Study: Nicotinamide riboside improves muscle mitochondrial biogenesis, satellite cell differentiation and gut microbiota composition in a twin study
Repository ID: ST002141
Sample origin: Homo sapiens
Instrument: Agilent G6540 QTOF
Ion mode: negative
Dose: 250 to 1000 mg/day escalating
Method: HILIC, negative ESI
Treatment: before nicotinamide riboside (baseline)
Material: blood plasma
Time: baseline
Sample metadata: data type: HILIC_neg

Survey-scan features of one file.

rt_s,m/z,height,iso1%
40,366.994,1.5e3,-
40,431.000,1.5e3,-
40,280.985,1.4e3,-
40,464.998,1.4e3,-
40,587.001,1.4e3,-
40,402.997,1.4e3,-
40,537.005,1.3e3,-
40,826.559,2.0e4,44
40,824.544,1.9e4,43
40,423.006,2.3e3,-
40,406.996,1.6e3,-
40,516.997,1.6e3,-
40,230.988,1.5e3,-
40,370.997,1.4e3,-
41,828.573,1.1e4,54
41,830.591,1.0e4,49
41,390.999,2.4e3,-
41,488.996,1.6e3,-
41,468.998,1.5e3,-
41,567.000,1.5e3,-
41,631.008,1.4e3,-
41,519.006,1.3e3,-
42,802.560,4.5e4,48
42,800.544,4.6e3,-
42,776.546,3.9e3,36
42,418.995,1.8e3,-
42,356.996,1.6e3,-
42,300.993,1.6e3,-
42,494.992,1.5e3,-
42,368.995,1.4e3,-
42,727.003,1.3e3,-
42,382.998,1.3e3,-
42,444.992,1.7e3,-
42,336.992,1.3e3,-
43,230.013,1.2e4,-
43,314.992,1.5e3,-
43,318.992,1.4e3,-
43,764.521,1.9e3,-
43,362.992,1.3e3,-
44,762.507,3.8e3,48
